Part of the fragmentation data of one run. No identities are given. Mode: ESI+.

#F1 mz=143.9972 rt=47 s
	143.9953(100)
	122.0163(88)
	125.9877(86)
	84.9584(80)
	104.0088(70)
	124.0430(57)
	97.9882(55)
	99.0400(47)
	125.0281(45)
	114.9639(43)
	127.0728(43)
	134.9803(38)
	125.0930(36)
	85.0601(33)
	122.9823(25)

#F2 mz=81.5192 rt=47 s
	79.0161(100)
	79.1377(31)
	79.1695(12)

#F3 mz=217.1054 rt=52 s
	217.1069(100)
	148.0041(54)
	194.9435(51)
	125.9870(43)
	158.0772(43)
	199.1017(43)
	107.0826(40)
	171.9525(40)
	114.0540(39)
	143.9756(38)
	176.0147(37)
	198.0315(34)
	210.9495(34)
	143.9971(32)
	137.9868(29)
	170.9788(29)
	191.0135(29)
	184.1112(28)
	175.0637(24)
	212.9751(15)
	114.8815(4)
	129.0468(4)
	150.8232(4)

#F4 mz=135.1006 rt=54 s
	135.1012(100)
	89.0605(81)
	131.9857(79)
	75.0550(67)
	117.0879(66)
	104.0145(63)
	114.0220(61)
	117.1212(58)
	116.0456(56)
	102.0287(40)
	99.0069(35)
	113.9604(25)

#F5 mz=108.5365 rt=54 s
	98.5098(100)
	88.5204(64)
	97.0286(48)
	106.0337(48)
	97.5110(44)
	97.5248(17)
	88.5802(6)

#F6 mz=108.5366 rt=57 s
	87.0043(100)
	97.0238(98)
	98.0183(93)
	96.0110(85)
	106.0337(70)
	93.0477(68)
	86.1035(58)
	98.1010(10)

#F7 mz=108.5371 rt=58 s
	96.0129(100)
	98.0182(97)
	87.0042(71)
	97.0326(61)
	107.0228(45)
	97.9887(39)

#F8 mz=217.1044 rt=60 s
	217.1074(100)
	194.9377(30)
	127.0763(22)
	206.9451(21)
	198.9525(19)
	186.9271(18)
	213.9564(18)
	136.0850(16)
	193.0020(16)
	157.0809(16)
	170.0464(16)
	176.0241(16)
	187.0739(16)
	199.0311(16)
	110.0947(15)
	139.1074(14)
	173.0070(14)
	139.0066(13)
	176.9360(13)
	181.9830(13)
	158.9228(12)
	198.0058(12)
	168.0276(11)
	212.9514(9)
	214.1629(9)
	158.0843(8)
	175.9483(4)
	99.0780(2)

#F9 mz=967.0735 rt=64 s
	922.0175(100)
	923.0137(45)
	696.0146(32)
	778.9788(29)
	546.6923(28)
	455.3619(28)
	852.9080(26)
	678.9374(25)
	657.8076(25)
	433.9486(24)
	789.9788(24)
	453.9558(21)
	677.9742(21)
	821.0611(21)
	922.9439(21)
	247.9334(20)
	361.9426(20)
	799.8254(20)
	462.7654(19)
	878.2465(19)
	678.9737(19)
	321.9272(17)
	545.9479(17)
	742.4120(17)
	548.7396(16)
	867.0231(16)
	496.8153(14)
	922.1710(14)

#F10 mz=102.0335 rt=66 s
	88.0222(100)
	79.0161(74)
	97.0269(41)
	97.0032(39)
	83.0554(38)
	100.0284(35)
	78.8995(27)
	84.9579(25)
	94.8670(21)
	88.0888(5)

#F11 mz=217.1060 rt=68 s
	194.9413(100)
	217.1074(80)
	186.9314(71)
	139.0161(67)
	143.9897(66)
	177.9805(65)
	137.0563(55)
	183.1034(55)
	191.0544(53)
	199.9524(50)
	175.9432(47)
	157.0786(45)
	195.9384(39)
	159.0985(37)
	126.9860(35)
	173.0019(28)
	176.9811(28)
	181.9457(28)
	180.9521(24)

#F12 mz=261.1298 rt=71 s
	261.1311(100)
	181.0082(37)
	108.0785(32)
	143.9944(32)
	199.0677(32)
	173.0202(31)
	125.0998(27)
	245.0616(27)
	221.9991(23)
	222.0287(23)
	162.0030(21)
	221.0463(21)
	163.0016(20)
	243.9859(20)
	203.0539(18)
	243.0149(15)
	259.1458(12)
	235.0874(10)
	132.1022(7)
	252.8316(3)
	259.0466(3)

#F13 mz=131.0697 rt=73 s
	113.9628(100)
	113.0605(88)
	97.0259(61)
	115.0585(53)
	98.0244(50)
	84.9617(37)
	111.9722(33)
	113.9416(31)
	122.0809(5)

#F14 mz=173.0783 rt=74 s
	87.0445(100)
	114.0924(56)
	131.9289(55)
	91.9026(52)
	132.0066(49)
	144.9651(44)
	166.0137(44)
	137.0241(40)
	156.1385(40)
	95.0842(39)
	108.9465(38)
	97.1033(35)
	125.9578(35)
	99.0032(33)
	126.9527(33)
	98.0145(27)
	173.0779(27)
	147.0335(26)
	155.9870(26)
	87.1232(12)
	149.9675(9)

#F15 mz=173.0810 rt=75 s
	114.0908(100)
	173.0829(66)
	125.9891(56)
	156.1436(53)
	150.0135(42)
	143.9972(41)
	155.1019(41)
	110.0095(40)
	147.9486(37)
	128.9363(36)
	155.0647(34)
	112.0333(34)
	86.0594(31)
	164.9881(28)
	132.0043(19)
	159.9653(14)
	132.9724(9)
	103.9377(4)
	111.9975(4)
	130.8897(4)
	139.0751(4)

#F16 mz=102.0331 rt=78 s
	88.0237(100)
	79.0183(57)
	97.0293(44)
	84.9572(18)
	82.0204(16)
	95.9896(11)
	81.0223(8)
	88.0982(7)
	97.1051(6)

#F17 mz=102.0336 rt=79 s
	88.0226(100)
	97.0280(50)
	79.0169(42)
	98.0262(17)
	88.0050(15)
	85.0863(14)
	82.0817(13)
	100.0285(12)
	84.9580(11)
	97.8767(4)

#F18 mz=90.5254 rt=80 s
	88.0220(100)
	87.0062(78)
	80.0339(43)
	76.0731(12)

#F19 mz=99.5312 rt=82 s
	88.0223(100)
	97.0262(55)
	97.0092(49)
	87.0025(26)
	88.0441(12)

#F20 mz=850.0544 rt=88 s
	807.9969(100)
	563.9667(55)
	743.8057(39)
	681.7852(34)
	731.6125(33)
	807.8362(33)
	157.0837(32)
	574.9929(28)
	626.3641(27)
	809.0346(26)
	661.3315(25)
	121.0723(25)
	181.0592(25)
	433.0343(25)
	748.9059(25)
	438.8958(22)
	789.3574(22)
	348.9777(21)
	454.9340(21)
	752.8230(21)
	543.9796(20)
	543.9398(18)
	657.9613(18)
	676.0350(17)
	822.6237(17)
	587.6622(16)
	684.1649(16)
	577.0112(15)

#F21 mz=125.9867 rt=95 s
	84.9593(100)
	93.0238(38)
	97.9908(31)
	125.9866(29)
	99.0031(27)

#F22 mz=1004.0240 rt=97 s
	944.0004(100)
	556.4851(54)
	779.4966(53)
	562.3301(51)
	454.4215(43)
	661.8691(43)
	773.1539(43)
	944.9875(43)
	887.5291(39)
	763.0044(37)
	492.5183(33)
	770.8337(30)
	814.4053(30)
	914.8880(28)
	963.0187(28)
	342.9062(26)
	664.4803(26)
	693.1238(26)
	798.9389(25)
	723.3017(23)
	634.1862(21)
	723.9167(20)
	484.4813(18)
	485.3919(18)
	945.9736(17)
	768.7927(15)
	926.8035(15)
	946.2488(13)

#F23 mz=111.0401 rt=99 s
	97.0284(100)
	87.0025(65)
	99.0117(64)
	100.0324(64)
	96.0080(50)
	88.0218(38)
	109.0377(31)
	109.1208(31)
	87.9900(30)
	103.0395(13)

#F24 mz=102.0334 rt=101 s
	88.0213(100)
	79.0171(60)
	97.0288(58)
	82.0222(31)
	100.0287(17)
	87.9583(17)
	84.9597(12)
	88.1131(11)
	82.0780(8)
	88.0534(6)
	97.0816(4)

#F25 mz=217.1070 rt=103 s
	217.1053(100)
	84.9616(45)
	154.9901(42)
	130.1217(41)
	162.0033(41)
	207.9764(40)
	195.9692(38)
	200.1016(38)
	176.9363(36)
	165.0899(36)
	176.0172(36)
	134.0956(32)
	101.0612(31)
	194.9435(29)
	195.9404(29)
	177.9799(28)
	183.1009(28)
	191.0106(27)
	149.9867(26)
	175.9882(26)
	144.0781(25)
	157.0464(25)
	134.9673(3)
	149.8261(3)

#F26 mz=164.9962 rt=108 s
	141.9771(100)
	126.0245(64)
	140.9842(64)
	123.9662(54)
	97.0268(50)
	100.9293(50)
	114.9773(50)
	84.9597(48)
	163.0475(46)
	138.9881(45)
	129.9834(41)
	161.0027(41)
	147.9725(39)
	159.9800(38)
	142.9610(37)
	118.0462(36)
	124.0946(19)
	108.0062(5)

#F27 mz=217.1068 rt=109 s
	217.1096(100)
	130.0083(52)
	189.0455(47)
	115.0754(42)
	174.9926(41)
	194.9463(38)
	173.9894(37)
	160.9749(34)
	190.9556(33)
	210.8997(30)
	176.9416(29)
	121.0264(26)
	159.9675(23)
	122.0170(22)
	176.9866(19)
	158.9858(11)
	101.0572(7)
	192.9500(7)

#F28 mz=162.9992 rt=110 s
	139.9827(100)
	105.0350(33)
	138.9855(23)
	161.0354(14)
	130.0559(13)
	159.9800(13)
	84.9579(12)
	98.9511(12)
	121.9806(11)
	162.9994(11)
	99.0426(10)
	149.9989(10)
	143.9945(7)
	141.8316(6)
	146.0440(5)

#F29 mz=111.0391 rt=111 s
	87.0032(100)
	97.0286(87)
	96.0084(74)
	97.0072(54)
	88.0207(52)
	99.0149(43)
	79.0153(41)
	109.0356(39)
	90.9462(38)
	90.0044(35)
	106.0337(35)
	99.8813(27)
	77.9943(26)
	106.1320(20)
	109.0169(6)

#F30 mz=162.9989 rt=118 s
	139.9823(100)
	117.9814(32)
	163.0007(29)
	80.9418(24)
	104.0065(24)
	122.9676(24)
	132.9629(23)
	121.9722(22)
	123.9750(19)
	84.9579(18)
	138.9858(18)
	143.9956(16)
	143.9683(15)
	149.9721(14)
	109.0647(13)
	125.9866(13)
	144.9983(9)
	121.0241(7)

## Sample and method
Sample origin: Homo sapiens
Instrument: maXis
Preparation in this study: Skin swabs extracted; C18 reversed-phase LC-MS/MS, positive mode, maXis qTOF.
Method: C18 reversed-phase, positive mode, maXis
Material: skin swab
Project: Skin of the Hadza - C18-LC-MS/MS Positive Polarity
